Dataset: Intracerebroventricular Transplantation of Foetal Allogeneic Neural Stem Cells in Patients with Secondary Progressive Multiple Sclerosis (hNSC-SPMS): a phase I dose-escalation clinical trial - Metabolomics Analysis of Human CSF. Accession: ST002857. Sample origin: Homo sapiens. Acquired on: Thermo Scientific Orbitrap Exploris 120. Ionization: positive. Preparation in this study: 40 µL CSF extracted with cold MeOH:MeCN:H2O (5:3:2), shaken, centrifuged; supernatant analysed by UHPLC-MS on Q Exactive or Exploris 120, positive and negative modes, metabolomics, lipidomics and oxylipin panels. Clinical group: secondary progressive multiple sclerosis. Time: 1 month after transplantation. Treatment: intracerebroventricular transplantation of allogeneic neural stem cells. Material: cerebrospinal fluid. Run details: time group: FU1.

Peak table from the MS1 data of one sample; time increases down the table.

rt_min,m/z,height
0.94,148.0604,7.7e4
0.94,191.0550,6.3e4
0.94,261.1309,6.1e4
0.94,299.0793,5.7e4
0.95,181.0529,5.2e5
0.95,126.9717,1.8e5
0.95,88.0232,5.6e4
0.95,84.0557,4.9e4
0.95,369.3516,6.9e4
0.96,170.9816,1.4e5
0.97,190.9875,2.4e5
0.97,314.2771,1.6e5
0.98,99.0139,1.3e5
0.98,173.9803,9.6e4
0.98,359.3157,3.0e5
0.98,214.0035,1.1e5
0.99,120.0809,3.2e5
0.99,90.0085,7.5e4
1.00,133.1053,5.8e5
1.00,99.0138,1.3e5
1.00,298.0816,7.2e4
1.01,299.0618,9.0e4
1.02,360.3190,7.7e4
1.03,341.2687,9.7e4
1.03,595.1375,6.2e4
1.04,464.1304,2.9e5
1.04,355.0699,1.2e5
1.05,391.0912,9.8e4
1.06,244.9981,9.3e4
1.06,99.0138,1.4e5
1.06,90.0084,7.4e4
1.06,257.1132,5.0e4
1.07,168.0631,7.3e4
1.07,465.1271,1.7e5
1.07,218.1387,5.8e4
1.08,329.1596,5.4e5
1.08,151.0965,2.0e5
1.08,224.0632,1.2e5
1.08,463.1308,8.4e5
1.08,129.0660,1.3e5
1.08,203.9716,6.7e4
1.09,90.0084,8.7e4
1.09,153.0659,2.9e5
1.09,221.9821,5.4e4
1.10,213.0758,5.1e4
1.11,112.5197,5.1e4
1.12,99.0139,1.6e5
1.12,209.9641,1.3e5
1.12,189.9617,1.2e5
1.13,91.0060,1.8e5
1.13,204.0267,1.1e5
1.13,90.0084,1.0e5
1.13,217.9566,3.3e5
1.13,204.9852,1.8e5
1.13,207.9722,8.0e4
1.13,230.9884,5.2e4
1.14,230.9848,8.1e4
1.14,194.0424,6.7e4
1.14,250.9907,1.0e5
1.15,233.9799,8.2e4
1.15,361.2222,2.4e5
1.15,116.0528,2.2e5
1.15,149.0449,1.1e5
1.16,167.0554,1.8e5
1.16,554.1762,1.6e5
1.16,110.5218,5.7e4
1.18,99.0139,1.7e5
1.18,146.9802,5.9e4
1.19,99.0138,1.5e5
1.19,100.5129,5.1e4
1.20,555.1763,6.4e4
1.21,83.5359,9.3e4
1.21,282.2791,6.7e4
1.22,99.0139,1.5e5
1.22,147.0553,1.1e5
1.22,537.1498,6.6e4
1.22,224.0670,6.3e4
1.23,629.1956,6.8e4
1.23,110.5219,6.7e4
1.25,78.9990,5.8e4
1.25,90.0085,8.5e4
1.25,110.5218,5.8e4
1.26,81.5206,3.6e5
1.26,91.0276,5.8e4
1.29,239.2369,8.8e4
1.29,101.0599,5.6e4
1.29,167.9634,5.1e4
1.30,466.1272,5.3e4
1.30,148.0185,5.6e4
1.32,254.3779,5.4e4
1.33,113.5281,5.4e4
1.34,87.0041,1.6e5
1.35,99.0139,1.4e5
1.35,405.2385,1.3e5
1.35,143.0396,9.6e4
1.35,68.9935,6.4e4
1.35,367.1500,8.8e4
1.36,101.5089,1.2e5
1.36,87.0806,2.7e5
1.36,70.0125,1.7e5
1.37,99.5313,1.3e5
1.38,237.2213,7.0e4
1.38,110.5218,5.0e4
1.38,119.0857,4.4e5
1.38,117.0548,1.1e5
1.38,262.0922,1.0e5
1.39,446.1196,1.8e5
1.39,100.0114,6.6e5
1.40,297.0825,3.5e5
1.40,84.0809,1.4e5
1.40,297.2424,1.2e5
1.40,129.0547,6.9e4
1.41,101.0963,1.4e5
1.41,90.0085,8.1e4
1.42,283.2632,1.8e5
1.42,83.0376,7.7e4
1.43,158.0029,3.8e5
1.43,110.5218,5.1e4
1.44,255.2319,1.9e5
1.44,176.0134,8.9e4
1.45,90.0085,7.3e4
1.46,120.0809,4.9e5
1.47,344.2149,6.1e4
1.48,79.0179,2.8e5
1.48,110.5219,5.8e4
1.50,130.0081,7.6e4
1.51,269.1384,8.0e4
1.51,71.0290,6.2e4
1.51,90.0085,7.6e4
1.52,112.5197,5.7e4
1.53,143.9590,5.6e4
1.54,99.0139,1.6e5
1.55,101.0118,5.9e4
1.55,100.0759,6.1e5
1.57,153.9486,5.3e4
1.57,169.0971,5.3e4
1.57,90.0084,8.1e4
1.60,140.0683,1.1e5
1.61,112.5198,5.4e4
1.63,241.3780,9.1e4
1.63,282.3727,5.6e4
1.63,165.9829,5.4e4
1.63,299.3835,5.3e4
1.63,266.8835,6.8e5
1.63,141.9586,4.5e5
1.63,217.0032,1.7e5
1.63,89.0084,1.3e5
1.63,251.8884,8.7e4
1.63,260.8938,7.2e4
1.63,270.8867,6.8e4
1.63,291.8792,5.9e4
1.63,88.0043,5.7e4
1.64,259.4019,3.1e5
1.64,252.8861,2.6e5
1.64,98.0138,2.5e5
1.64,261.8913,2.3e5
1.64,177.9671,2.0e5
1.64,283.3704,2.0e5
1.64,270.9099,1.8e5
1.64,159.9691,1.7e5
1.64,175.9767,1.0e5
1.64,250.3834,8.4e4
1.64,200.9911,8.4e4
1.64,90.0085,7.9e4
1.64,136.0619,7.6e4
1.64,259.8867,7.6e4
1.64,167.9986,5.7e4
1.64,249.9132,5.2e4
1.64,268.4072,5.0e4
1.64,255.3756,6.7e5
1.64,113.9639,5.3e5
1.64,182.9851,3.9e5
1.64,223.9884,3.3e5
1.64,264.3808,2.5e5
1.64,186.9925,2.3e5
1.64,265.8859,1.9e5
1.64,485.8120,1.5e5
1.64,236.9387,1.4e5
1.64,273.8926,1.2e5
1.64,238.4306,1.1e5
1.64,282.9104,1.0e5
1.64,160.9656,9.5e4
1.64,146.9817,9.3e4
1.64,263.3831,8.0e4
1.64,245.3725,5.8e4
1.64,189.9591,5.3e4
1.64,275.3913,5.2e4
1.65,172.9770,6.0e5
1.65,291.3781,3.1e5
1.65,246.3701,1.8e5
1.65,254.3779,1.8e5
1.65,169.9977,1.3e5
1.65,186.9809,1.2e5
1.65,570.7129,1.1e5
1.65,250.3966,1.0e5
1.65,302.8860,9.3e4
1.65,128.9712,9.3e4
1.65,304.3849,6.9e4
1.65,299.8893,6.0e4
1.65,274.8910,5.5e4
